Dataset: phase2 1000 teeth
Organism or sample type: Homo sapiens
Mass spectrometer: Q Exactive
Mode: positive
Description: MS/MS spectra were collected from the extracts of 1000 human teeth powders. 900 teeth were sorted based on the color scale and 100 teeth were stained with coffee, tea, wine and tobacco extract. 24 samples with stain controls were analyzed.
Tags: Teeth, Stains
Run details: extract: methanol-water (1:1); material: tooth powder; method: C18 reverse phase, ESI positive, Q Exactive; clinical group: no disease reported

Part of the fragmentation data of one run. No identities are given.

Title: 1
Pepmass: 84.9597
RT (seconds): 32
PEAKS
- (84.9598 100)
- (85.0397 17)
- (85.0762 12)
- (85.0284 9)
- (85.0472 7)
- (85.0843 4)
- (85.0648 4)

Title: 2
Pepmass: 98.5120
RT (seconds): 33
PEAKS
- (87.0041 100)
- (90.9477 11)
- (96.0093 9)
- (77.9988 8)
- (81.0336 5)

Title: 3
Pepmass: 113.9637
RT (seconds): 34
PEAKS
- (86.0601 100)
- (90.9477 38)
- (108.9582 13)
- (113.9636 11)
- (91.0573 8)

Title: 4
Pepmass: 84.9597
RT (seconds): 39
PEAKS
- (84.9598 100)
- (85.0397 12)
- (85.0286 8)
- (85.0473 8)
- (85.0761 7)
- (85.0844 3)
- (85.0647 2)

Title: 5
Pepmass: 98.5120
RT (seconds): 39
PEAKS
- (87.0041 100)
- (96.0093 11)
- (90.9477 11)
- (77.9988 6)
- (81.0336 4)

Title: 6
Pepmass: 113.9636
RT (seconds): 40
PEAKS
- (86.0601 100)
- (90.9477 82)
- (108.9583 26)
- (113.9637 25)
- (91.0575 14)
- (97.0283 3)
- (96.0443 3)

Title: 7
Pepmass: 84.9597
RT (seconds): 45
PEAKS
- (84.9598 100)
- (85.0397 16)
- (85.0285 10)
- (85.0762 7)
- (85.0473 6)
- (85.0840 1)
- (85.0647 1)

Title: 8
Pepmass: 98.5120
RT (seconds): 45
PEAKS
- (87.0041 100)
- (90.9476 13)
- (96.0093 12)
- (77.9989 7)
- (81.0700 3)

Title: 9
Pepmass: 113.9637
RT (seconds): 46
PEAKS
- (90.9477 100)
- (86.0601 36)
- (108.9583 33)
- (113.9637 32)
- (91.0573 20)

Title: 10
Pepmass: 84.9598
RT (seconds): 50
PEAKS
- (84.9598 100)
- (85.0397 12)
- (85.0286 10)
- (85.0761 7)
- (85.0474 6)
- (85.0650 3)
- (85.0841 1)

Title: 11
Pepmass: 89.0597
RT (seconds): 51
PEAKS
- (87.0041 100)

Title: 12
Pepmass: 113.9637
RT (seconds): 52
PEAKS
- (90.9477 100)
- (86.0601 31)
- (108.9583 29)
- (113.9638 25)
- (91.0574 18)
- (96.0806 3)

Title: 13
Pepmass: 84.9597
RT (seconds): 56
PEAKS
- (84.9598 100)
- (85.0397 11)
- (85.0285 9)
- (85.0761 6)
- (85.0473 5)
- (85.0650 2)
- (85.0841 1)

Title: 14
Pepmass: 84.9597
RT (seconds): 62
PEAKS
- (84.9598 100)
- (85.0396 11)
- (85.0286 8)
- (85.0762 6)
- (85.0472 5)
- (85.0649 3)

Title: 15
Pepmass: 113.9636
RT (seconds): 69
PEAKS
- (90.9477 100)
- (108.9583 32)
- (113.9637 30)
- (86.0602 25)
- (91.0574 24)
- (96.0444 3)

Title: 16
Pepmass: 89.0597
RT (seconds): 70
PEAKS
- (87.0042 100)
- (89.0598 43)

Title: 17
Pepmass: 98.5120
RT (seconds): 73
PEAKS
- (87.0041 100)
- (90.9477 13)
- (96.0093 12)
- (77.9988 11)

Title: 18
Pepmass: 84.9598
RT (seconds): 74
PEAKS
- (84.9598 100)
- (85.0397 12)
- (85.0285 9)
- (85.0761 8)
- (85.0474 8)
- (85.0648 2)

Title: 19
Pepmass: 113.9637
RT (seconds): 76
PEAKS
- (90.9477 100)
- (108.9583 33)
- (113.9637 28)
- (91.0574 28)
- (86.0601 25)
- (96.0889 5)
- (97.0648 4)
- (96.0809 4)
- (96.0445 4)

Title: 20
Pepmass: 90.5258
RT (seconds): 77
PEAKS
- (79.0181 100)
- (88.0233 57)

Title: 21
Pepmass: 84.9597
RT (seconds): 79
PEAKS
- (84.9598 100)
- (85.0397 11)
- (85.0472 7)
- (85.0761 7)
- (85.0287 7)
- (85.0650 3)

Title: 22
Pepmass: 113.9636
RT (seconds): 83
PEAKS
- (90.9477 100)
- (91.0573 30)
- (108.9583 30)
- (86.0601 27)
- (113.9636 27)

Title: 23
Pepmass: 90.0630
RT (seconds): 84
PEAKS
- (79.0181 100)
- (88.0232 49)
- (90.0630 16)

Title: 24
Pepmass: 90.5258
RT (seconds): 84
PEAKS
- (79.0180 100)
- (88.0232 41)

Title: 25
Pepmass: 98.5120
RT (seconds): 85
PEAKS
- (87.0041 100)
- (96.0093 11)
- (90.9476 9)
- (77.9990 6)

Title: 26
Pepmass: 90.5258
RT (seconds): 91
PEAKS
- (79.0180 100)
- (88.0232 47)

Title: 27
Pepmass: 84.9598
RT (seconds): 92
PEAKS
- (84.9598 100)
- (85.0399 11)
- (85.0760 9)
- (85.0478 7)
- (85.0285 6)
- (85.0648 3)

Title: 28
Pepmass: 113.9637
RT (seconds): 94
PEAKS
- (90.9477 100)
- (91.0574 43)
- (113.9637 35)
- (86.0601 34)
- (108.9584 31)

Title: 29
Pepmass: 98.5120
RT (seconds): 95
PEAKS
- (87.0041 100)
- (96.0093 13)
- (90.9476 13)
- (77.9989 5)

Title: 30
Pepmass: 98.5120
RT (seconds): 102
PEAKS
- (87.0041 100)
- (90.9476 16)
- (96.0094 13)
- (77.9989 6)

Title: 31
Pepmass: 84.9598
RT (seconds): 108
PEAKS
- (84.9598 100)
- (85.0398 16)
- (85.0762 10)
- (85.0478 9)
- (85.0286 8)
- (85.0650 3)
- (85.0843 2)

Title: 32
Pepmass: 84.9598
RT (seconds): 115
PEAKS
- (84.9598 100)
- (85.0398 15)
- (85.0761 7)
- (85.0478 7)
- (85.0285 6)
- (85.0649 5)
- (85.0842 2)

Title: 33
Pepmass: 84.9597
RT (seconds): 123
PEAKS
- (84.9598 100)
- (85.0397 12)
- (85.0286 8)
- (85.0761 8)
- (85.0473 4)
- (85.0648 3)
- (85.0844 2)

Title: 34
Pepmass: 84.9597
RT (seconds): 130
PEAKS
- (84.9597 100)
- (82.0980 2)

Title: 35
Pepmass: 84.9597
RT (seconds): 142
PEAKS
- (84.9598 100)
- (75.9205 2)

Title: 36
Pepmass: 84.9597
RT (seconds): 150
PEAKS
- (84.9598 100)
- (85.0398 19)
- (85.0762 11)
- (85.0479 9)
- (85.0285 5)
- (85.0651 4)

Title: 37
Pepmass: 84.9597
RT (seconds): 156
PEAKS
- (84.9598 100)
- (76.9469 2)

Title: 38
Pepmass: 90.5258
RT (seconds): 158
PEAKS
- (79.0180 100)
- (88.0231 53)
- (76.5153 33)
- (90.5259 7)
- (85.5204 7)

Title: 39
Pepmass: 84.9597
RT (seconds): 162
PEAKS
- (84.9598 100)
- (85.0397 18)
- (85.0761 11)
- (85.0478 5)
- (85.0286 4)
- (85.0647 2)

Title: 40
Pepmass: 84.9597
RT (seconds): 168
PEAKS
- (84.9598 100)
- (85.0400 22)
- (85.0761 14)
- (85.0477 10)
- (85.0287 4)
- (85.0650 4)
- (85.0841 2)

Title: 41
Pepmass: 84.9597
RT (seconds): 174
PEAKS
- (84.9598 100)
- (85.0397 21)
- (85.0762 11)
- (85.0284 8)
- (85.0476 8)
- (85.0844 3)
- (84.0293 2)

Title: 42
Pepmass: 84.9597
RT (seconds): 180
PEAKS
- (84.9598 100)
- (85.0397 22)
- (85.0760 21)
- (85.0473 8)
- (85.0286 6)
- (85.0650 5)
- (85.0840 3)

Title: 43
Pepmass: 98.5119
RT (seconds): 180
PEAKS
- (87.0042 100)
- (81.0701 15)
- (90.9477 12)

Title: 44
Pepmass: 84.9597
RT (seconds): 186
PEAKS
- (84.9598 100)
- (85.0397 25)
- (85.0761 17)
- (85.0284 6)
- (85.0475 5)
- (85.0646 4)

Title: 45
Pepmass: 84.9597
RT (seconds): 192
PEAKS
- (84.9598 100)
- (85.0397 16)
- (85.0761 11)
- (85.0286 5)
- (85.0650 4)
- (85.0475 4)
- (85.0841 2)
- (84.9111 2)

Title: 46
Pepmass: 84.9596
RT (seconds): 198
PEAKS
- (84.9598 100)
- (77.0644 2)

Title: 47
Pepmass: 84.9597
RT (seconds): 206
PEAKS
- (84.9598 100)
- (85.0398 25)
- (85.0764 22)
- (85.0285 6)
- (85.0476 4)

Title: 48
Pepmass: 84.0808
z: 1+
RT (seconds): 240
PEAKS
- (84.0445 100)
- (84.0809 46)

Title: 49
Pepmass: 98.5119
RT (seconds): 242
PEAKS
- (87.0042 100)
- (90.9478 21)
- (96.0092 12)
- (81.0450 3)

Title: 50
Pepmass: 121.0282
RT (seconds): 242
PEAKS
- (121.0284 100)
- (111.0441 12)

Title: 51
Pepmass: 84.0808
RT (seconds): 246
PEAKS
- (84.0445 100)
- (84.0809 52)
- (84.0558 15)

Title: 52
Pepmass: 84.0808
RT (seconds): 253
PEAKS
- (84.0445 100)
- (84.0809 44)

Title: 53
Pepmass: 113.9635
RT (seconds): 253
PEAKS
- (90.9477 100)
- (108.9584 36)
- (86.0603 27)
- (113.9638 26)
- (91.0573 23)
- (91.0010 19)
- (96.0809 5)
- (97.0653 4)

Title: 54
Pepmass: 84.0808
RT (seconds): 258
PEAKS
- (84.0445 100)
- (84.0809 46)
- (84.0557 14)

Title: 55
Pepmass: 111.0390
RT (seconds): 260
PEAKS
- (88.0043 100)
- (97.0096 65)
- (94.0286 16)
- (87.0040 13)
- (79.0181 7)
- (83.0606 4)

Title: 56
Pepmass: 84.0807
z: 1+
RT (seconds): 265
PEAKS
- (84.0809 100)
- (78.1266 5)

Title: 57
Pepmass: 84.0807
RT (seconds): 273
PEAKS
- (84.0446 100)
- (84.0809 48)
- (84.0557 16)
- (83.0591 3)

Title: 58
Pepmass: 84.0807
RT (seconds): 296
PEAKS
- (84.0809 100)
- (81.9124 5)

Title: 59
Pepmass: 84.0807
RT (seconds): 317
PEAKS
- (84.0809 100)
- (82.4678 5)

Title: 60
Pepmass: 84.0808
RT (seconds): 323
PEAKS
- (84.0445 100)
- (84.0808 62)
- (84.0557 19)

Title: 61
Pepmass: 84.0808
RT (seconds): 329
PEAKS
- (84.0808 100)
- (76.0044 5)

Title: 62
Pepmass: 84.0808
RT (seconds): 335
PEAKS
- (84.0445 100)
- (84.0809 29)

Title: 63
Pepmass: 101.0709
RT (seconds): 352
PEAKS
- (101.0710 100)
- (86.0797 6)

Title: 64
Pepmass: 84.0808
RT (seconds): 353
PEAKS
- (84.0446 100)
- (84.0810 22)
- (84.1654 2)

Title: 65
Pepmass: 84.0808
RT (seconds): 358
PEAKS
- (84.0445 100)
- (84.0809 28)

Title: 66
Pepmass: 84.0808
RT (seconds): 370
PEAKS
- (84.0809 100)
- (80.5627 5)

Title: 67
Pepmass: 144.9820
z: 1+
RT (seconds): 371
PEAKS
- (121.9661 100)
- (100.1120 37)
- (103.9555 11)
- (144.9822 8)

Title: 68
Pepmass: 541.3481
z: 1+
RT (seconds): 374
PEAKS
- (377.2662 100)
- (541.3538 60)
- (375.2505 35)
- (200.9521 23)
- (376.2575 8)
- (336.9265 3)

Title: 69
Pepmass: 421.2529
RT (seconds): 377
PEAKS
- (353.2664 100)
- (90.9766 86)
- (80.9480 17)
- (216.9228 17)
- (158.9642 13)
- (226.9511 10)
- (309.0758 5)

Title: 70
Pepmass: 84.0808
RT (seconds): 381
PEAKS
- (84.0445 100)
- (84.0809 37)
- (84.0557 14)

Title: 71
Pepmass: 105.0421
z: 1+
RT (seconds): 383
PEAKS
- (105.0447 100)
- (79.0542 21)
- (103.0539 11)

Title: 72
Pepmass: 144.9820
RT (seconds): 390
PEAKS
- (121.9661 100)
- (100.1121 21)
- (103.9555 10)
- (144.9822 8)

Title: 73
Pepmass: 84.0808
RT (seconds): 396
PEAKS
- (84.0444 100)
- (84.0808 86)
- (84.0555 32)

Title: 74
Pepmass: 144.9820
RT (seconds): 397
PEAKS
- (121.9661 100)
- (100.1121 20)
- (103.9555 10)
- (144.9821 8)

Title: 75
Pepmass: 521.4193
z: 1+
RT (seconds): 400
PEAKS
- (101.0597 100)
- (111.0440 69)
- (129.0546 65)
- (95.0855 65)
- (81.0700 63)
- (97.1012 57)
- (503.4091 53)
- (521.4258 52)
- (83.0857 51)
- (391.3570 40)
- (109.1011 37)
- (147.0652 37)
- (467.3891 34)
- (133.1012 30)

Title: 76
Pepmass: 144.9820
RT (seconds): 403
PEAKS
- (121.9661 100)
- (100.1120 17)
- (103.9555 11)
- (144.9821 8)

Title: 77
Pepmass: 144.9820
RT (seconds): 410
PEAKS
- (121.9662 100)
- (100.1121 19)
- (103.9555 10)
- (144.9821 8)

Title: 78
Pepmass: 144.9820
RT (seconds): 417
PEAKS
- (121.9661 100)
- (100.1121 26)
- (103.9555 10)
- (144.9821 7)

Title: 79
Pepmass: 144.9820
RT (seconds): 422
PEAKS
- (121.9661 100)
- (100.1121 23)
- (103.9555 10)
- (144.9821 8)

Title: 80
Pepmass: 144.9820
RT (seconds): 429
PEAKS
- (121.9661 100)
- (100.1121 19)
- (103.9555 10)
- (144.9822 8)

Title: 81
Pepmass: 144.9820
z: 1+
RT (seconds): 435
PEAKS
- (121.9661 100)
- (100.1120 19)
- (103.9554 11)
- (144.9821 8)

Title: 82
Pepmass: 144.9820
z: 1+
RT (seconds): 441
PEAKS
- (121.9661 100)
- (100.1120 18)
- (103.9555 10)
- (144.9821 8)

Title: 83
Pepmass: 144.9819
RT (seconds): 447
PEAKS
- (121.9662 100)
- (100.1121 17)
- (103.9556 10)
- (144.9822 8)

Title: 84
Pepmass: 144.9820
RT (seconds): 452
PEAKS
- (121.9662 100)
- (100.1121 16)
- (103.9556 11)
- (144.9823 8)

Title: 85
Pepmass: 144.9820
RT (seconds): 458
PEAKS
- (121.9662 100)
- (100.1121 15)
- (103.9556 11)
- (144.9823 9)

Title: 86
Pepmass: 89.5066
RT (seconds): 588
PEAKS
- (87.0041 100)
- (77.9988 6)

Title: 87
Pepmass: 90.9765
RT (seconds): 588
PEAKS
- (79.0180 100)
- (88.0232 64)
- (88.0041 29)
- (90.9765 7)
- (89.0018 5)
- (77.9321 5)

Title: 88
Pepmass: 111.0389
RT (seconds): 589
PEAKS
- (88.0042 100)
- (97.0095 52)
- (87.0041 23)
- (79.0180 6)
- (77.9989 3)
- (99.0136 3)

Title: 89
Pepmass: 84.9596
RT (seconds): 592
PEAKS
- (84.9598 100)
- (85.0398 15)
- (85.0760 8)
- (84.9113 2)
- (85.0475 2)
- (85.0285 2)

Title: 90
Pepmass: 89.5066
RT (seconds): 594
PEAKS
- (87.0041 100)
- (77.9988 6)
